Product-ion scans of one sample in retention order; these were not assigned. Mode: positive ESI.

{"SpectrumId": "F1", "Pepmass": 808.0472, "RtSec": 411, "mz": [788.6425, 788.6099, 787.6517, 787.6030, 786.6038, 786.1098, 749.5127, 625.5125, 185.0777, 184.0747], "I": [54, 406, 44, 999, 840, 52, 178, 76, 60, 467]}

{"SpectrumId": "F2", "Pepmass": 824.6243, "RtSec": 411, "mz": [824.6191, 765.4962, 765.4695, 185.0728, 184.0745], "I": [999, 35, 16, 6, 133]}

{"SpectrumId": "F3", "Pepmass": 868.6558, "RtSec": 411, "mz": [810.5995, 184.0724], "I": [999, 113]}

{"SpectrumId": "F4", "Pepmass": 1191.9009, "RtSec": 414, "mz": [1191.8861, 836.6219, 811.6035, 810.5991, 809.5869, 808.5869, 789.6115, 788.6037, 787.6074, 786.6013, 750.5242, 749.5217, 184.0729], "I": [759, 43, 263, 553, 625, 446, 78, 259, 722, 999, 52, 46, 153]}

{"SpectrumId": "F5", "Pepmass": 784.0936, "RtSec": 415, "mz": [780.5506, 185.0787, 184.0726], "I": [40, 59, 999]}

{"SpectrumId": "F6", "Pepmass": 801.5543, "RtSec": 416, "mz": [801.5464, 794.6171, 792.6202, 786.5934, 784.5238, 783.6572, 783.6305, 774.5880, 766.5128, 660.5471, 603.5328, 219.1754, 203.1465, 185.0766, 184.0731], "I": [555, 100, 87, 216, 104, 63, 41, 56, 81, 50, 48, 813, 45, 51, 999]}

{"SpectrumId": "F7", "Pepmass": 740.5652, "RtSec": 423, "mz": [740.5552, 681.5121, 681.4797, 599.5413, 599.5082, 486.2996, 404.3015, 404.2854, 378.2789, 363.2897, 337.2728], "I": [999, 12, 36, 249, 76, 18, 31, 13, 108, 151, 52]}

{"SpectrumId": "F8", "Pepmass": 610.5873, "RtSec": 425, "mz": [610.5865, 593.5199, 575.4958, 534.5319, 534.5119, 369.3564, 339.2822, 338.2773, 337.2723, 313.2651, 312.2606, 311.2635, 264.2721, 59.0631], "I": [999, 26, 120, 34, 9, 9, 30, 25, 10, 17, 32, 30, 18, 167]}

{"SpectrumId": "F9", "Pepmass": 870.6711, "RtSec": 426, "mz": [870.6678, 812.6183, 184.0737], "I": [217, 999, 105]}

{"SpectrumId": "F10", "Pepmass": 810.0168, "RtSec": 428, "mz": [807.6454, 807.6158, 786.6480, 785.6664, 785.6365, 784.5968, 784.5652, 775.5066, 750.5960, 750.5652, 750.5380, 750.5028, 749.5118, 626.5624, 626.5214, 625.5223, 604.5461, 185.0714, 184.0726, 146.9834], "I": [176, 176, 74, 260, 186, 50, 50, 99, 73, 73, 73, 412, 121, 44, 251, 66, 131, 96, 999, 107]}

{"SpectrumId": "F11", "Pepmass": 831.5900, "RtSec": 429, "mz": [831.5919, 817.6044, 801.5629, 787.5944, 773.6638, 773.6143, 772.6252, 772.5439, 648.5790, 648.5328, 528.3492, 506.3590, 185.0803, 184.0713], "I": [999, 30, 22, 58, 48, 490, 22, 43, 55, 53, 36, 31, 40, 172]}

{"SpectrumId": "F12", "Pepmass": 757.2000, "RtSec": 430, "mz": [616.5620, 185.0793, 184.0693], "I": [159, 87, 999]}

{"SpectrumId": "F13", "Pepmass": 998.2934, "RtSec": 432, "mz": [998.2902, 963.2549, 947.1960, 519.1360, 503.1063, 445.1225, 429.0919, 371.1023, 369.1208, 355.0702, 341.0168, 297.0883, 281.0525, 267.0008, 223.0632, 207.0337], "I": [999, 113, 16, 25, 59, 104, 162, 176, 9, 198, 63, 10, 66, 23, 22, 10]}

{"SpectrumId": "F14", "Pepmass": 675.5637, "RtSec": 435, "mz": [675.5669, 184.0753, 184.0619, 59.0639], "I": [999, 200, 38, 176]}

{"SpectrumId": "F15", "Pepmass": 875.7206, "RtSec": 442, "mz": [788.6180, 184.0734], "I": [999, 141]}

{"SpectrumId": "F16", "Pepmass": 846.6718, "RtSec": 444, "mz": [788.6169, 184.0737], "I": [999, 132]}

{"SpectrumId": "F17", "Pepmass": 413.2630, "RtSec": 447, "mz": [413.3046, 413.2856, 413.2653, 413.1719], "I": [205, 78, 999, 33]}

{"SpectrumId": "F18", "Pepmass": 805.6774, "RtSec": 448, "mz": [805.6735, 796.6368, 795.6535, 795.6304, 776.1069, 749.5461, 747.6065, 746.6077, 746.4897, 622.6127, 184.0733], "I": [999, 14, 10, 8, 9, 10, 12, 29, 17, 11, 183]}

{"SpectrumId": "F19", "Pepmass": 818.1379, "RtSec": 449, "mz": [815.6485, 814.6295, 811.6075, 810.6021, 801.6737, 799.6732, 799.6462, 796.6276, 795.6169, 782.5945, 762.5889, 762.5519, 760.5769, 760.5538, 759.6280, 759.5759, 759.5432, 758.6011, 736.5566, 186.0794, 185.0745, 184.0723], "I": [115, 505, 137, 120, 68, 395, 176, 68, 221, 67, 125, 61, 100, 78, 249, 83, 349, 66, 109, 121, 153, 999]}

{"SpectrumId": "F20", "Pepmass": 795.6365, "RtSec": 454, "mz": [795.6298, 736.5604, 612.5667, 184.0727], "I": [999, 206, 110, 27]}

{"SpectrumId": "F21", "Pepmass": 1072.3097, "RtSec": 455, "mz": [1072.3091, 1037.2721, 1021.2390, 799.1859, 577.1285, 519.1407, 503.1080, 445.1209, 429.0896, 415.0374, 371.1013, 355.0705, 341.0184, 297.0825, 281.0511, 266.9984, 223.0629, 221.0847], "I": [999, 154, 12, 9, 21, 26, 75, 144, 138, 11, 206, 208, 52, 14, 59, 19, 11, 12]}

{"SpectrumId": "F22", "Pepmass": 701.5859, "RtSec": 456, "mz": [701.5801, 683.6045, 665.5817, 655.6137, 641.4926, 379.2956, 369.3708, 369.3527, 337.2723, 333.1944, 315.1885, 303.2173, 184.0739, 59.0637], "I": [999, 8, 12, 6, 8, 25, 6, 14, 6, 6, 14, 11, 60, 136]}

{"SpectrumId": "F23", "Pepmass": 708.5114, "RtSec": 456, "mz": [708.5140, 667.2396, 663.4526, 607.3913, 551.3322, 495.2651, 495.2473, 439.2094], "I": [999, 299, 619, 352, 252, 117, 39, 85]}

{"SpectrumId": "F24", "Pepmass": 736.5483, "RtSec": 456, "mz": [736.5538, 719.5828, 701.5609, 663.4645, 640.3188, 611.2538, 575.5095, 547.4968, 491.3742, 465.3144, 439.3292, 369.3727, 369.3458, 319.2092, 184.0763, 161.1280, 74.0991], "I": [999, 9, 46, 50, 8, 60, 81, 38, 22, 14, 54, 9, 123, 17, 80, 12, 45]}

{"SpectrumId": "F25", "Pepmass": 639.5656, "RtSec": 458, "mz": [639.5648, 622.5333, 604.5309, 603.5205, 602.5207, 342.2984, 341.2971, 340.2885, 339.2838, 338.2795], "I": [549, 124, 999, 45, 75, 62, 127, 153, 129, 78]}

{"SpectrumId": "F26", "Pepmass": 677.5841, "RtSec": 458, "mz": [677.5795, 660.5420, 617.1935, 617.1647, 579.5410, 379.2910, 369.3568, 59.0631], "I": [999, 12, 9, 12, 127, 12, 9, 220]}

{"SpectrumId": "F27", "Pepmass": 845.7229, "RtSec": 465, "mz": [845.7173, 787.6685, 184.0736], "I": [227, 999, 181]}

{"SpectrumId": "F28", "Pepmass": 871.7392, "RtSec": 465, "mz": [871.7350, 813.6846, 184.0729], "I": [157, 999, 176]}

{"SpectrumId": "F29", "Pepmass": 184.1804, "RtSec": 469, "mz": [184.1832, 143.0524, 142.0981, 125.0006, 124.0252, 101.1098, 101.0140, 101.0070, 84.0828, 82.9981, 59.0640], "I": [999, 162, 242, 341, 38, 614, 102, 68, 218, 494, 104]}

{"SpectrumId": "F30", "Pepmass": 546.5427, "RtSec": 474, "mz": [333.3084, 151.0962, 133.0855, 89.0648], "I": [176, 999, 173, 91]}

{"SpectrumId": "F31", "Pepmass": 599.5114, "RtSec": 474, "mz": [599.5161, 564.5415, 564.4962, 314.2704, 231.0952, 59.0672, 59.0627], "I": [999, 74, 199, 56, 95, 91, 58]}

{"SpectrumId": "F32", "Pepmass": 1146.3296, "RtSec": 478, "mz": [1146.3291, 1111.2941, 1095.2576, 889.2333, 741.2040, 651.1433, 577.1310, 519.1420, 503.1095, 445.1209, 429.0890, 415.0368, 371.1012, 355.0703, 341.0189, 297.0823, 281.0513, 266.9997, 223.0630, 221.0836], "I": [999, 125, 8, 7, 6, 7, 10, 23, 44, 103, 123, 7, 141, 136, 32, 10, 36, 10, 6, 9]}

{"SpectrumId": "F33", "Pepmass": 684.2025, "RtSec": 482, "mz": [684.2014, 489.0839, 489.0496, 475.0041, 429.0884, 400.9821, 355.0698, 341.0202, 295.1039, 281.0476, 266.9920, 221.0859, 207.0318, 147.0644], "I": [999, 12, 16, 12, 298, 28, 140, 166, 22, 35, 30, 53, 41, 18]}

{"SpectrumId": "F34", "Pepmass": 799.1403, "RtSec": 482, "mz": [781.6914, 780.6741, 636.6263, 618.6168, 600.6052, 282.2793, 264.2695], "I": [47, 999, 82, 471, 77, 67, 359]}

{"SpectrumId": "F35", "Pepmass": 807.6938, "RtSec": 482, "mz": [807.6894, 748.6210, 748.5610, 748.5250, 748.4973, 747.6100, 643.5307, 624.6324, 624.5554, 624.5007, 594.6135, 185.0748, 184.0741], "I": [999, 172, 28, 8, 15, 10, 9, 61, 13, 20, 8, 9, 48]}

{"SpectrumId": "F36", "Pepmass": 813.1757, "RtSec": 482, "mz": [813.1671, 810.5729, 802.6862, 801.6841, 795.6696, 783.6521, 765.5953, 764.5903, 753.6039, 748.6099, 641.6008, 640.6002, 184.0740], "I": [856, 42, 538, 540, 145, 41, 231, 253, 91, 60, 84, 112, 999]}

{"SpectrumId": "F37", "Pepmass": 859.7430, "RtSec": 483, "mz": [801.6841, 184.0732], "I": [999, 189]}

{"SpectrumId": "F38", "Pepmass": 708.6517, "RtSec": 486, "mz": [706.3331, 691.4748, 667.2359, 663.4567, 648.5067, 631.5634, 609.5990, 607.3915, 603.5895, 593.5518, 593.5115, 591.5906, 551.3331, 495.2665, 262.2597, 100.1135, 88.1134, 88.0774], "I": [55, 117, 123, 999, 112, 60, 84, 493, 51, 81, 167, 320, 288, 185, 42, 327, 808, 329]}

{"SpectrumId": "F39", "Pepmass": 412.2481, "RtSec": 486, "mz": [412.2483, 223.0357, 100.1126, 83.0855], "I": [999, 116, 847, 71]}

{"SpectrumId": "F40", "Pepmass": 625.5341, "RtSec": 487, "mz": [625.5294, 607.6176, 607.5804, 591.5182, 590.5167, 304.3148, 296.2950, 257.1150, 100.1157, 59.0633], "I": [999, 63, 44, 25, 62, 13, 22, 79, 5, 125]}

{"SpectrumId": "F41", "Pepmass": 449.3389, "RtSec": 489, "mz": [449.3390, 350.3385, 59.0629], "I": [999, 90, 491]}

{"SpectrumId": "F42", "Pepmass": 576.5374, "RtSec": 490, "mz": [321.2435, 233.1917, 177.1076], "I": [999, 213, 556]}

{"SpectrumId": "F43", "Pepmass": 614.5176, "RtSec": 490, "mz": [614.5102, 612.5423, 597.5394, 579.5302, 579.3799, 429.2414, 313.2733, 295.0313, 281.0149, 100.1115], "I": [999, 55, 33, 630, 86, 65, 87, 46, 64, 249]}

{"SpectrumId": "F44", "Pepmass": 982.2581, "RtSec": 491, "mz": [982.2582, 979.1052, 519.1417, 503.1127, 445.1204, 429.0878, 371.1016, 355.0703, 341.0204, 297.0852, 281.0521, 266.9986, 223.0624], "I": [999, 8, 29, 19, 107, 101, 188, 165, 61, 16, 45, 18, 13]}

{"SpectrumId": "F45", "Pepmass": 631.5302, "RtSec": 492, "mz": [631.5308, 101.1130], "I": [999, 11]}

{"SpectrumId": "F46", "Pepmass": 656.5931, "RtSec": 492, "mz": [656.5889, 639.4436, 639.4008, 621.4218, 591.3918, 591.3804, 591.3616, 579.3232, 549.3358, 325.0536, 309.0470, 281.0154], "I": [999, 70, 9, 43, 25, 50, 71, 17, 8, 19, 154, 49]}

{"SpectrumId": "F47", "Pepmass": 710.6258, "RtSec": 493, "mz": [710.6299, 369.3493, 100.1117], "I": [999, 106, 256]}

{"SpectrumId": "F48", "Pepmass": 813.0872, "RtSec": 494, "mz": [795.6740, 794.7430, 794.6877, 650.6494, 633.6474, 632.6351, 614.6224, 282.2804, 264.2685, 252.2736, 184.0732], "I": [59, 47, 999, 65, 69, 536, 204, 59, 364, 49, 420]}

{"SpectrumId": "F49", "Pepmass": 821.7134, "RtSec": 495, "mz": [821.7099, 763.6062, 762.6355, 638.6403, 632.6344, 608.6257, 184.0744], "I": [999, 27, 201, 71, 8, 9, 14]}

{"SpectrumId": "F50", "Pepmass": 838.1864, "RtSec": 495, "mz": [838.1849, 779.6165, 778.6096, 655.6201, 654.6160], "I": [187, 237, 999, 112, 689]}

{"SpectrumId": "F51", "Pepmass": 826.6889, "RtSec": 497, "mz": [815.6993, 778.6097, 654.6177, 184.0735], "I": [999, 255, 118, 417]}

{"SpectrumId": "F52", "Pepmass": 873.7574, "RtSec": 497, "mz": [873.7480, 815.7018, 184.0740], "I": [235, 999, 158]}

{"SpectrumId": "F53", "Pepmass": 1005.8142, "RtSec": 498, "mz": [988.7799, 837.7014, 609.5200, 583.5112, 391.2909, 310.3094, 308.2957, 282.2799, 280.2662], "I": [999, 46, 239, 106, 40, 45, 246, 477, 97]}

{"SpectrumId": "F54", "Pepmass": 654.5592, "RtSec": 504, "mz": [654.5683, 636.6289, 619.5657, 618.6164, 577.5200, 549.4866, 521.4567, 437.3605, 409.3318, 383.3190, 381.3000, 355.2853, 318.3009, 300.2899, 282.2808, 264.2678], "I": [624, 999, 104, 129, 90, 150, 42, 53, 91, 105, 202, 214, 40, 86, 86, 70]}

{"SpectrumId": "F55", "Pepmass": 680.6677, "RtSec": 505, "mz": [680.6671, 663.5692, 663.4561, 607.3903, 604.6089, 603.5364, 575.5034, 551.3290, 547.4728, 519.4412, 495.2684, 491.4129, 463.3807, 437.3667, 435.3499, 409.3340, 407.3175, 383.3171, 381.3016, 369.3544, 263.2388, 59.0631], "I": [999, 28, 175, 47, 44, 45, 154, 38, 71, 31, 31, 17, 38, 19, 61, 47, 139, 211, 143, 26, 17, 131]}

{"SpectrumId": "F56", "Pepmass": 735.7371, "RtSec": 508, "mz": [735.7344, 718.5507, 648.6288, 636.6267, 630.6227, 618.6169, 612.6076, 600.6172, 339.2842, 282.2772, 264.2675, 262.2516, 184.0728, 88.1135, 59.0633], "I": [999, 62, 157, 81, 343, 31, 30, 14, 23, 41, 38, 38, 38, 253, 16]}

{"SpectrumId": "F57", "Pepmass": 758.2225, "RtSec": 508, "mz": [758.2234, 503.1090, 429.0911, 415.0367, 355.0705, 341.0168, 326.9653, 295.1027, 281.0513, 221.0845, 207.0338, 184.0732, 147.0651], "I": [999, 130, 94, 51, 53, 87, 18, 10, 174, 31, 13, 15, 19]}

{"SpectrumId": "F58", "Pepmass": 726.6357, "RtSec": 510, "mz": [726.6353, 709.6044, 709.5217, 708.5859, 667.5232, 667.4794, 585.5189, 369.3474, 100.1149], "I": [999, 22, 65, 22, 31, 92, 88, 93, 12]}

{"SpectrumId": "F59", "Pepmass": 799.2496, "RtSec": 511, "mz": [759.5567, 670.6209, 184.0825, 184.0694, 59.0634], "I": [532, 999, 262, 953, 990]}

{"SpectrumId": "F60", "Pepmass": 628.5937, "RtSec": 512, "mz": [628.6021, 593.5508, 439.3942, 411.3417, 355.3164, 341.3044, 327.2887, 313.2813], "I": [999, 486, 33, 21, 60, 129, 132, 74]}

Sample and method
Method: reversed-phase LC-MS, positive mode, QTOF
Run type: pooled QC
Project: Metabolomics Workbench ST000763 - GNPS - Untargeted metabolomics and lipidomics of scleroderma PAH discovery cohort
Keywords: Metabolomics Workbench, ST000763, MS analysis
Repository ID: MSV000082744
